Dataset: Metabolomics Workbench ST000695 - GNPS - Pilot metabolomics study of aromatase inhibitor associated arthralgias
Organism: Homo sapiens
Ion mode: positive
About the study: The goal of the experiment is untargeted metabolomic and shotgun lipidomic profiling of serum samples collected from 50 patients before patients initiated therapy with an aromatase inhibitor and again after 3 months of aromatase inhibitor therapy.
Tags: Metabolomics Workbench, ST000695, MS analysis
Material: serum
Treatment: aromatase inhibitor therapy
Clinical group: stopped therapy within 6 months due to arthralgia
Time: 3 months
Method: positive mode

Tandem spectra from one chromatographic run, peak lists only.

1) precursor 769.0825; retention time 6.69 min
mz,intensity
125.000,3
184.074,100
185.076,5
627.524,3
734.565,3
735.572,5
736.574,2

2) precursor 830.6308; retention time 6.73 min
mz,intensity
184.073,13
647.498,3
771.482,5
772.581,100
830.632,24

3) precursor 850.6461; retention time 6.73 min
mz,intensity
184.073,10
792.586,100
850.635,19

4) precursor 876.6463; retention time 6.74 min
mz,intensity
184.073,11
761.578,3
818.602,100
876.657,19

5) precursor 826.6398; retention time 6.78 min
mz,intensity
184.073,14
768.585,100
826.634,25

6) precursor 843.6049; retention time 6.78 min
mz,intensity
184.073,26
185.077,3
504.353,2
505.331,2
783.563,11
784.581,6
785.586,100
834.596,23
835.594,22
843.599,94

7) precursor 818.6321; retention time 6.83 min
mz,intensity
184.073,23
760.580,100

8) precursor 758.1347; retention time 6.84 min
mz,intensity
125.000,2
184.073,100
185.077,3

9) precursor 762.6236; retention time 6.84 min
mz,intensity
86.098,2
125.000,4
184.073,100
185.076,50
186.078,22
760.135,9

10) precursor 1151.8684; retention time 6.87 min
mz,intensity
184.073,9
599.505,2
723.484,6
748.574,2
760.578,100
761.587,51
762.588,2
782.562,69
783.567,34
783.637,7
784.574,9
794.619,4
834.596,5
1151.862,55

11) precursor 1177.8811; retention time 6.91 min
mz,intensity
184.073,16
734.563,7
735.541,3
748.572,2
758.567,11
759.560,3
760.583,85
761.585,10
762.599,4
782.580,3
783.568,4
784.576,6
785.573,4
785.600,2
786.599,84
787.597,10
808.561,3
810.595,100
811.601,17
811.629,5
812.616,2
834.599,9
835.610,5
1177.864,8

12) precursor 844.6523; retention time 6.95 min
mz,intensity
184.073,12
786.596,100

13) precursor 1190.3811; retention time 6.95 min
mz,intensity
184.074,14
749.502,2
760.577,46
761.576,6
782.571,3
783.560,2
784.573,6
786.593,55
787.607,12
788.608,2
808.577,39
809.586,6
810.595,100
811.601,21
832.573,2
834.595,3
1190.379,17

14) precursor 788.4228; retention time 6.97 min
mz,intensity
125.000,4
184.073,100
185.077,46
186.078,18
786.072,8

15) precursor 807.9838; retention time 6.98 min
mz,intensity
184.074,43
185.076,4
786.598,92
787.601,100
788.603,22

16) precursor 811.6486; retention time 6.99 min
mz,intensity
86.098,3
125.000,7
184.073,100
185.076,41
525.373,3
808.995,16

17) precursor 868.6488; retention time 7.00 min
mz,intensity
184.073,10
810.597,100
868.645,17

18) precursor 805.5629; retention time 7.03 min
mz,intensity
125.003,1
184.073,16
185.076,2
362.175,1
443.258,1
502.327,11
503.330,1
506.292,1
506.358,10
521.299,1
546.333,1
603.533,5
604.530,1
663.434,4
663.941,1
664.266,1
665.450,1
746.521,1
758.576,1
760.573,1
760.595,1
765.474,4
766.485,1
782.570,7
783.574,5
783.619,1
784.575,1
786.594,26
787.599,11
788.581,1
788.608,1
789.617,1
802.980,1
805.572,100

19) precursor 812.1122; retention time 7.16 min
mz,intensity
125.000,3
184.073,100
185.076,3
810.003,5

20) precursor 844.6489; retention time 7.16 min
mz,intensity
184.073,11
786.596,100
844.642,22

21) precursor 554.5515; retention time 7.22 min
mz,intensity
252.267,2
253.271,3
264.268,21
265.271,38
266.275,20
282.278,3
283.281,5
284.284,3
506.518,2
518.520,9
534.523,2
536.529,100

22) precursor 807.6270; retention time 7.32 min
mz,intensity
184.073,9
185.077,1
579.535,1
602.590,1
624.568,12
748.559,23
749.605,2
762.595,3
785.629,1
785.657,1
786.598,2
787.610,1
796.628,1
805.033,1
807.625,100

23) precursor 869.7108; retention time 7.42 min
mz,intensity
184.073,16
811.594,4
811.663,100
869.717,12

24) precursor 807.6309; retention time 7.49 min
mz,intensity
184.074,3
624.565,13
748.554,23
788.610,1
807.626,100

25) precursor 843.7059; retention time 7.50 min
mz,intensity
184.073,17
785.646,100
843.697,15

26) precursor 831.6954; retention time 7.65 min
mz,intensity
184.073,31
773.644,87
831.687,100

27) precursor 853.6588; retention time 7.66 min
mz,intensity
162.959,1
184.075,7
185.078,1
190.163,1
191.155,1
615.471,1
664.449,1
670.502,1
670.609,4
779.552,1
790.656,1
793.516,1
794.485,2
794.513,6
794.558,1
794.600,7
794.639,1
795.603,19
795.690,1
799.664,1
808.617,1
808.656,1
822.615,1
822.656,1
823.595,1
836.586,1
838.625,2
850.854,1
853.646,100

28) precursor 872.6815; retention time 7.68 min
mz,intensity
184.074,11
814.627,100

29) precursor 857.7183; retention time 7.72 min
mz,intensity
184.073,16
195.036,21
799.662,100
857.712,12

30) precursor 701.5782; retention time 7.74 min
mz,intensity
59.063,16
184.072,3
184.082,1
303.211,1
685.425,2
699.369,5
701.575,100

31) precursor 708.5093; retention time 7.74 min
mz,intensity
383.135,3
439.193,2
495.262,26
495.296,2
551.324,27
607.389,41
663.449,85
667.238,21
673.582,3
706.256,2
708.506,100

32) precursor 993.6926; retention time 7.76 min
mz,intensity
184.073,11
799.661,100
933.630,3
993.692,22

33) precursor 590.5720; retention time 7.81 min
mz,intensity
89.062,6
133.086,1
195.123,30
377.337,1
391.340,5
590.567,100

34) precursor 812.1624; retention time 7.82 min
mz,intensity
125.000,3
184.073,100
185.078,6
606.622,3
626.573,2
626.593,3
627.581,9
628.594,9
652.598,13
653.598,13
750.566,20
750.608,3
751.579,21
752.574,13
776.587,20
777.598,8
782.635,2
787.661,54
788.672,43
809.648,72
809.700,4
810.647,75
812.160,42

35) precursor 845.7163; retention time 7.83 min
mz,intensity
184.074,18
787.665,100
845.714,12

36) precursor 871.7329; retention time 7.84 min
mz,intensity
184.074,16
813.678,100
871.731,11

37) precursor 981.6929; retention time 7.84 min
mz,intensity
184.073,13
787.664,100
981.689,20

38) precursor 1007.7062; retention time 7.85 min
mz,intensity
184.073,12
813.679,100
1007.705,19

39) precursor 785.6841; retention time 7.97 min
mz,intensity
184.074,22
264.269,15
265.272,10
587.594,10
604.599,7
605.604,39
623.614,5
767.655,100

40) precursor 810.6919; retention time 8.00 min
mz,intensity
184.074,37
264.269,23
282.280,2
600.607,2
612.605,14
614.622,3
626.583,3
627.584,14
630.615,49
648.626,6
750.572,3
751.576,30
792.667,100
